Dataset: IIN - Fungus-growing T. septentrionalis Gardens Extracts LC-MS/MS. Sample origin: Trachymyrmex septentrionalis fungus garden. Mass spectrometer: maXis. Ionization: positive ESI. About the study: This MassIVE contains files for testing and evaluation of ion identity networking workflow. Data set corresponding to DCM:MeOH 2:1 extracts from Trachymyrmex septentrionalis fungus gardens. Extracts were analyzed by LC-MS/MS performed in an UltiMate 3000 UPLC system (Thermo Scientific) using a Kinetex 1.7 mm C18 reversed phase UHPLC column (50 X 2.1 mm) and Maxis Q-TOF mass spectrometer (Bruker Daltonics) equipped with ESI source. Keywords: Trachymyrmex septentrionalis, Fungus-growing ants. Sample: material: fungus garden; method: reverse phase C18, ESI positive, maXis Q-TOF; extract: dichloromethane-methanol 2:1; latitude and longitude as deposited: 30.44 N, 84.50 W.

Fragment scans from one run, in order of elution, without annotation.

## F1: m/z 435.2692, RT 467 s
strong (>30%): 435.2704
medium (5-30%): 105.0745 124.0498 161.0950 184.0730 274.0556 274.1461 283.2601 323.1547 415.3486
weak (<5%): 324.1489

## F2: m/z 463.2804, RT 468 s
strong (>30%): 235.0714 355.2266 356.2323 381.3405 461.3244
medium (5-30%): 123.0820 131.0476 164.9680 207.0281 222.0239 233.1906 267.1577 281.0490 284.2464 293.6935 352.1947 355.1887 385.8154

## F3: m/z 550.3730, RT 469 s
strong (>30%): 235.1223 276.1563 304.1508 378.2244 550.3680
medium (5-30%): 202.1237 216.0675 220.0971 229.1436 258.1418 262.1503 309.0685 332.2187 417.2688 486.4375 490.3480 491.4761 494.0052

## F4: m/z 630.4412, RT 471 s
strong (>30%): 117.0907 175.1310 313.2039 371.2434 389.2399 447.2891 505.3407
medium (5-30%): 157.1280 197.1125 220.1932 272.2566 309.1406 335.2396 367.2083 428.3173 619.0312 627.4254 630.4389

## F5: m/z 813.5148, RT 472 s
strong (>30%): 813.5087
medium (5-30%): 135.1148 207.0317 307.2639 313.2718 334.2534 335.2521 501.2857 519.2831 535.1440 535.2896
weak (<5%): 264.1865 317.2141 356.2626 536.2939 578.5229 755.4781 799.1595

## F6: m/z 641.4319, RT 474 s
strong (>30%): 641.4343
medium (5-30%): 186.1277 332.2981 389.2471 465.2276 552.2809 639.2850
weak (<5%): 99.0821 111.0808 175.1351 291.2185 371.2371 448.1888 496.2024 589.2670 607.2472 624.5739 639.3354

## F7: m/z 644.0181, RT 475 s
strong (>30%): 641.4255 641.9385 642.4283
medium (5-30%): 99.1153 135.1145 171.0087 183.0613 252.0714 296.6790 309.1288 377.2491 492.2068 509.2482 544.3484 554.2882 586.4081 641.2914 641.5498

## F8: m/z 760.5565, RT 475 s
strong (>30%): 126.0899 138.0903 156.0998 257.2256 272.2536 275.2340 290.2439 292.2590 308.2501
medium (5-30%): 136.0782 147.1135 147.1509 258.2304 273.2621 274.2177 312.2809 362.3038 546.4888

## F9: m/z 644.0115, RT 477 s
strong (>30%): 641.4383 641.9503 642.4391
medium (5-30%): 148.9089 196.8611 221.1332 264.1145 265.1585 275.1201 279.1750 283.0155 317.2199 359.2549 374.3057 393.3057 534.2827 537.4977 627.2797

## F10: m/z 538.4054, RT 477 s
strong (>30%): 137.0636 173.1320 191.0995 193.0550 208.0635 213.0737 236.1243 237.1131 237.1322 250.1361 254.1359 366.2573 425.2200 477.3224
medium (5-30%): 162.0838 193.0827 214.0728 255.1549

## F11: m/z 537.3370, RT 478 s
strong (>30%): 236.1257 254.1330 426.2242 535.3129 537.3382
medium (5-30%): 139.0769 163.1163 167.0784 169.0788 191.1081 193.0463 208.1224 261.1133 278.1273 296.0836 296.1700 314.1661 424.1942

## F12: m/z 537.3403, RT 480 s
strong (>30%): 149.0553 195.0661 213.0740 259.2405 421.2494 478.3174 535.3204 537.3379
medium (5-30%): 185.0796 215.0696 236.1257 293.1774 305.1301 307.1118 377.1805 423.1893 425.2102 477.3138

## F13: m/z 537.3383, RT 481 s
strong (>30%): 149.0583 193.0445 195.0612 213.0725 423.1998 477.3148 535.3275
medium (5-30%): 95.0847 121.0999 137.0233 167.0700 209.1220 269.1457 377.1950 425.2083 475.2927 478.3323 535.2643

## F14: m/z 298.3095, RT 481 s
strong (>30%): 298.3051
medium (5-30%): 173.1336 186.1768 198.2261 199.1095 217.0956 228.2276 241.8416

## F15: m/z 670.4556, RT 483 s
strong (>30%): 670.4514
medium (5-30%): 186.1261 245.1161 291.2077 370.1518 621.4153 622.0239
weak (<5%): 110.1016 161.1023 340.1628 358.3122 447.2902 485.2383 593.3906 622.0636 652.6002 653.6135 667.6465

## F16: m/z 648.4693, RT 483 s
strong (>30%): 99.0800 116.0754 117.0872 175.1296 233.1723 234.1687 456.3063 568.4208 590.4081 645.4784 646.4290
medium (5-30%): 106.0490 115.0756 157.1197 221.1215 291.2212 354.2319 590.3553

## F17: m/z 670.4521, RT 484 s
strong (>30%): 670.4576
medium (5-30%): 117.0908 233.1807 247.1372 265.1414 505.3471 563.3596 622.0211 622.0542
weak (<5%): 96.0742 157.1005 195.1390 205.1218 369.3067 393.2167 448.2858 618.2341 623.0276

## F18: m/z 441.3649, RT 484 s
strong (>30%): 97.0983 121.0955 123.1272 124.1128 135.1114 147.1063 148.1277 173.0238 175.1470 177.1615 190.0816 191.1785 193.0954 203.1773 257.1872 328.1856 381.2769 426.3344

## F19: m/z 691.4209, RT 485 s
strong (>30%): 691.4127
weak (<5%): 113.1307 124.0845 149.1273 220.1660 222.1148 226.0901 267.1316 275.1215 300.1884 335.1861 336.2152 347.2166 417.2999 448.1982 599.3997 671.5066 689.4532

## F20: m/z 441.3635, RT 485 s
strong (>30%): 95.0823 109.0946 135.1145 137.1753 145.1008 160.0853 163.1364 173.1288 184.8881 190.1738 195.1180 203.1673 215.1429 215.1699 286.2144 329.1913 340.7154 426.3288

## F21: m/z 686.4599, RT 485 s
strong (>30%): 219.1749 279.1211 335.1889 445.1707 446.1908
medium (5-30%): 114.0691 145.0864 205.1114 263.1287 280.1207 337.1626 427.2476 446.2660 501.2353 509.4577 540.2494 559.3568 647.3577

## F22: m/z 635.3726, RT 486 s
strong (>30%): 209.0775 210.0816 251.0855 269.1035 334.1620 632.4178 633.4073 635.3816
medium (5-30%): 140.0759 147.0680 214.1242 239.1637 253.1001 308.1495 520.2818 521.2953 575.3693 577.3614

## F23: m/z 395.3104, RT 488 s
strong (>30%): 107.0790 155.0614 155.0892 157.0730 157.0996 159.1124 169.1033 183.0976 197.1411 199.1541 200.1563 211.1219 211.1681 223.0945 225.1632 251.1376 251.1844 253.2170

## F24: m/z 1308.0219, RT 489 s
strong (>30%): 451.3125
medium (5-30%): 381.2237 451.1603 451.2058 451.2347 451.4240 452.1951 452.3152 453.2495 453.3210 469.2858 469.3100 879.6678 879.7122 879.8273 880.6528 880.6992
weak (<5%): 879.5445

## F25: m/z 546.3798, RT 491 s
strong (>30%): 546.3720
medium (5-30%): 165.0479 183.0585 183.0909 209.0669 219.1852 376.1806 377.1913 432.2129 432.2436 434.2314 435.2363 437.2032 489.3026 490.2991 543.4050 544.3490 544.4214

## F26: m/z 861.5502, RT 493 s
strong (>30%): 415.1760 471.2321 527.3086 528.3069 563.2263
medium (5-30%): 161.1301 163.1139 416.1689 439.3577 472.2451 505.3513 549.3447 564.2227 619.3065 675.3405 731.3590 787.9183 858.5151

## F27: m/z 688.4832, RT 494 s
strong (>30%): 117.0900 175.1348 233.1704 389.2586 447.2912 487.3232 505.3241 563.3829 621.4184 685.4744
medium (5-30%): 97.0648 313.1893 390.2514 445.2784 463.2767 503.3309 507.3260 679.5117

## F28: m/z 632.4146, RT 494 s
strong (>30%): 266.1307 293.1714 632.4135
medium (5-30%): 149.0430 152.1064 205.1195 225.0425 248.1276 264.1591 268.9939 285.0108 300.0700 356.0663 357.0590 477.3168 491.3381 573.3713 630.3947

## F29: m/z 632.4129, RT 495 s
strong (>30%): 248.1234 266.1319 293.1687 632.4070
medium (5-30%): 161.1245 179.1010 223.1002 266.9973 280.1701 282.0404 294.1719 355.0673 356.0504 357.0573 460.2518 520.2835 571.3886 572.3815

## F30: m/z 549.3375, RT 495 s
strong (>30%): 165.0494 183.0634 437.2193 547.3729 549.3394
medium (5-30%): 137.0609 184.0642 248.1304 265.0646 317.1658 318.1544 376.1729 377.1939 378.1963 435.2571 439.2253 489.3162 546.3721
